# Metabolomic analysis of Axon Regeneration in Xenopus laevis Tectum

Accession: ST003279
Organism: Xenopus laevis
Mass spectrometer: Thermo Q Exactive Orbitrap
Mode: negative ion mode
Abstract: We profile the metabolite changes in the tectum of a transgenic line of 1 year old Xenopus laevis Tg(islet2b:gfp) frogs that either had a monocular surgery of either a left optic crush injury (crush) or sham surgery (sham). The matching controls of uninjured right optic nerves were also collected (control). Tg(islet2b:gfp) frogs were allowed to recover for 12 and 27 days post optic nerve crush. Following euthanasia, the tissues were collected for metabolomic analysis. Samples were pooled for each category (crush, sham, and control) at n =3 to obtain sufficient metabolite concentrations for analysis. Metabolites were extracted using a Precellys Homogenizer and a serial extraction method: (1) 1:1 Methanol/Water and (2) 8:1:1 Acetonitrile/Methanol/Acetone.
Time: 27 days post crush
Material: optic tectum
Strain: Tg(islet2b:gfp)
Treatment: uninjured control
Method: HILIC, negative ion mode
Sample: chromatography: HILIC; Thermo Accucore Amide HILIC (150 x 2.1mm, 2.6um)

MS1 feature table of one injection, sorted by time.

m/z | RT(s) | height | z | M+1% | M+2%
217.8655 | 84 | 6.4e3 | - | - | -
238.8581 | 84 | 6.3e3 | - | - | -
275.8243 | 84 | 6.2e3 | - | - | -
452.9235 | 84 | 6.2e3 | - | - | -
169.8733 | 84 | 6.1e3 | - | - | -
117.0182 | 84 | 5.6e3 | - | - | -
408.1794 | 84 | 5.5e3 | - | - | -
194.9238 | 84 | 5.4e3 | - | - | -
179.8413 | 84 | 5.3e3 | - | - | -
224.8267 | 84 | 5.2e3 | - | - | -
309.0666 | 84 | 5.2e3 | - | - | -
182.8099 | 84 | 5.1e3 | - | - | -
174.8643 | 84 | 4.9e3 | - | - | -
228.7986 | 84 | 4.8e3 | - | - | -
256.8222 | 84 | 4.8e3 | - | - | -
265.8512 | 84 | 4.7e3 | - | - | -
131.0353 | 84 | 4.7e3 | - | - | -
121.0103 | 84 | 4.7e3 | - | - | -
471.7100 | 84 | 4.6e3 | - | - | -
126.9040 | 84 | 4.4e3 | - | - | -
220.0997 | 84 | 4.2e3 | - | - | -
144.0558 | 84 | 4.1e3 | - | - | -
102.9009 | 84 | 4.0e3 | - | - | -
267.7482 | 84 | 3.9e3 | - | - | -
252.0143 | 84 | 3.8e3 | - | - | -
238.9317 | 84 | 3.8e3 | - | - | -
348.0106 | 84 | 3.6e3 | - | - | -
172.0635 | 84 | 3.6e3 | - | - | -
251.1151 | 84 | 3.4e3 | - | - | -
227.8943 | 84 | 3.3e3 | - | - | -
270.0656 | 84 | 3.2e3 | - | - | -
158.8700 | 85 | 1.7e4 | - | - | -
87.7286 | 85 | 5.6e3 | - | - | -
190.9280 | 89 | 5.3e4 | - | - | -
189.8576 | 89 | 5.0e4 | - | - | -
142.8957 | 89 | 4.4e4 | - | - | -
180.8991 | 89 | 3.3e4 | - | - | -
180.9725 | 89 | 3.1e4 | - | - | -
128.9586 | 89 | 2.4e4 | - | - | -
248.9606 | 89 | 2.2e4 | - | - | -
135.9700 | 89 | 1.8e4 | - | - | -
146.9378 | 89 | 1.4e4 | - | - | -
189.9311 | 89 | 1.1e4 | - | - | -
182.8961 | 89 | 9.7e3 | - | - | -
197.8135 | 89 | 9.5e3 | - | - | -
180.8780 | 89 | 7.9e3 | - | - | -
286.0898 | 89 | 4.0e3 | - | - | -
789.5573 | 89 | 3.6e3 | - | - | -
789.5740 | 89 | 3.3e3 | - | - | -
123.9103 | 89 | 3.2e3 | - | - | -
132.8638 | 91 | 8.9e3 | - | - | -
107.9927 | 93 | 2.6e4 | - | - | -
257.8194 | 94 | 5.6e4 | - | - | -
128.9586 | 94 | 3.7e4 | - | - | -
138.0046 | 94 | 3.4e4 | - | - | -
172.0840 | 94 | 1.6e4 | - | - | -
102.9557 | 94 | 1.5e4 | - | - | -
163.8387 | 94 | 1.3e4 | - | - | -
197.8027 | 94 | 1.2e4 | - | - | -
196.9466 | 94 | 9.8e3 | - | - | -
179.9021 | 94 | 9.0e3 | - | - | -
118.0135 | 94 | 8.7e3 | - | - | -
119.9459 | 94 | 7.2e3 | - | - | -
395.1761 | 94 | 4.8e3 | - | - | -
508.7050 | 94 | 4.2e3 | - | - | -
454.6770 | 94 | 3.4e3 | - | - | -
135.0749 | 94 | 3.1e3 | - | - | -
199.7996 | 95 | 3.1e3 | - | - | -
144.9909 | 96 | 3.0e4 | - | - | -
104.9527 | 96 | 4.9e3 | - | - | -
307.9610 | 97 | 5.9e4 | - | - | -
164.0041 | 97 | 5.7e4 | - | - | -
255.8223 | 97 | 5.0e4 | - | - | -
198.8080 | 97 | 3.9e4 | - | - | -
439.6847 | 97 | 2.7e4 | - | - | -
178.8798 | 97 | 2.6e4 | - | - | -
383.1576 | 97 | 2.4e4 | 1 | 33 | -
309.9586 | 97 | 2.0e4 | 1 | 15 | -
156.0558 | 97 | 1.7e4 | - | - | -
437.6879 | 97 | 1.3e4 | - | - | -
231.0709 | 97 | 1.2e4 | - | - | -
316.9482 | 97 | 1.1e4 | - | - | -
162.8398 | 97 | 8.8e3 | - | - | -
249.0993 | 97 | 7.8e3 | - | - | -
116.9274 | 97 | 7.2e3 | - | - | -
172.0820 | 97 | 7.1e3 | - | - | -
131.0353 | 97 | 6.4e3 | - | - | -
469.7128 | 97 | 6.3e3 | - | - | -
219.0903 | 97 | 4.7e3 | - | - | -
196.8522 | 97 | 4.5e3 | - | - | -
197.8013 | 97 | 4.2e3 | - | - | -
409.1918 | 97 | 3.2e3 | - | - | -
161.8644 | 97 | 3.0e3 | - | - | -
288.0881 | 98 | 5.8e3 | - | - | -
82.9529 | 99 | 3.7e4 | - | - | -
248.9606 | 99 | 2.0e4 | - | - | -
129.9748 | 99 | 1.0e4 | - | - | -
107.9847 | 99 | 6.8e3 | - | - | -
413.6502 | 99 | 3.6e3 | - | - | -
224.9826 | 101 | 1.8e4 | - | - | -
